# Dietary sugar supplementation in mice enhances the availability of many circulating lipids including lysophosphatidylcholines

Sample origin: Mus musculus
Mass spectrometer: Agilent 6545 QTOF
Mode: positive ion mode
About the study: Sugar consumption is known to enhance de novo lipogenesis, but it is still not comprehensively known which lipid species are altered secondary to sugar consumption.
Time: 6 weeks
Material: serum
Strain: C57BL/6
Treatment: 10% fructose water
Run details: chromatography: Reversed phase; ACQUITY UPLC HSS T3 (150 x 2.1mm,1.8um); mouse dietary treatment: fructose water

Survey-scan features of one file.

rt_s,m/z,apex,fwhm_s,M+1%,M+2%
1250,670.6,1.4e4,6,45,10
1250,648.6,8.1e3,6,43,11
1250,630.6,3.0e3,5,46,-
1250,749.7,2.3e3,4,45,13
1253,644.6,2.8e3,5,50,13
1265,806.6,4.5e3,15,-,-
1265,792.6,8.2e3,13,55,-
1267,807.6,2.5e3,15,-,-
1274,727.6,3.3e3,7,-,-
1276,658.6,3.0e3,6,52,12
1276,636.6,2.0e3,5,45,-
1277,766.7,2.4e3,2,-,-
1279,766.7,4.0e3,2,48,-
1279,701.5,2.1e3,6,57,-
1280,768.7,2.0e3,7,-,-
1280,703.6,3.0e3,7,-,-
1281,647.5,4.2e4,5,38,8
1289,832.2,8.5e3,5,79,-
1289,859.3,2.1e3,5,-,-
1289,860.3,1.9e3,5,81,-
1298,672.6,6.4e3,5,45,10
1298,737.8,2.2e3,6,54,15
1298,650.6,4.0e3,6,46,12
1301,631.6,2.1e3,5,40,-
1306,766.7,2.2e3,5,54,17
1312,735.6,2.4e3,8,-,-
1323,711.6,7.2e3,9,48,15
1323,906.3,3.8e3,5,83,-
1323,908.3,3.0e3,4,48,29
1323,933.3,1.9e3,5,86,-
1325,369.4,2.3e3,9,-,-
1336,687.6,2.9e3,11,-,-
1338,966.8,2.3e3,6,77,24
1339,735.6,4.2e3,5,47,-
1339,679.6,2.3e3,5,52,-
1339,812.7,6.4e3,5,61,18
1339,817.6,5.6e3,6,66,16
1339,882.7,2.0e3,6,70,26
1340,788.7,2.2e3,3,71,18
1341,774.7,5.5e3,5,52,18
1342,788.7,2.3e3,2,66,17
1350,992.8,2.1e3,8,67,29
1350,685.6,2.4e3,7,47,-
1352,750.7,1.2e4,6,47,13
1352,764.7,5.1e3,6,53,15
1352,947.7,4.1e3,8,68,22
1352,774.7,2.1e3,6,60,19
1352,942.8,6.0e3,7,64,23
1363,973.7,5.5e3,7,69,25
1363,1038.9,2.1e3,7,79,-
1364,968.8,1.1e4,6,64,20
1365,988.8,2.0e3,8,73,25
1365,918.8,6.3e3,8,67,-
1366,923.7,3.5e3,9,69,-
1367,752.7,2.3e3,5,62,18
1372,999.7,2.2e3,5,74,29
1373,994.8,6.0e3,5,68,24
1373,868.7,2.3e3,15,-,-
1374,949.7,8.1e3,7,70,21
1374,944.8,2.3e4,6,62,17
1374,1014.9,4.8e3,6,71,24
1379,899.7,5.3e3,6,60,-
1379,991.8,2.0e3,3,40,-
1381,894.8,1.6e4,7,57,-
1381,964.8,4.7e3,7,65,-
1383,970.8,2.1e4,5,62,21
1383,975.7,5.1e3,5,67,27
1383,1040.9,3.9e3,5,67,28
1385,844.7,2.5e3,11,-,-
1389,920.8,6.2e4,5,58,15
1389,990.9,1.3e4,5,64,20
1389,925.7,1.1e4,7,60,-
1389,1004.9,3.7e3,6,75,27
1390,875.7,2.3e3,15,-,-
1390,870.8,1.2e4,13,56,16
1390,940.8,3.8e3,14,64,-
1391,952.8,4.9e3,3,-,-
1392,1030.9,2.5e3,7,79,30
1392,946.8,4.5e4,6,65,17
1392,1016.9,7.8e3,6,70,23
1393,951.7,8.7e3,7,65,19
1393,752.7,2.3e3,6,52,22
1395,952.7,3.7e3,3,-,-
1396,738.6,2.7e3,8,53,17
1399,901.7,8.8e3,6,58,-
1399,980.9,4.6e3,3,65,-
1400,820.7,4.0e3,2,55,-
1400,896.8,6.6e4,6,55,-
1400,966.9,1.4e4,5,62,-
1401,973.8,2.9e3,9,-,-
1403,972.8,4.4e3,7,-,-
1403,851.7,4.1e3,5,63,16
1403,846.8,3.9e4,5,47,13
1403,916.8,1.2e4,5,64,18
1403,930.9,3.5e3,5,62,-
1405,877.7,1.6e4,5,53,13
1406,872.8,2.2e5,5,54,13
1406,942.9,4.9e4,5,65,17
1406,956.9,1.4e4,5,64,21
1406,969.9,8.9e3,2,35,8
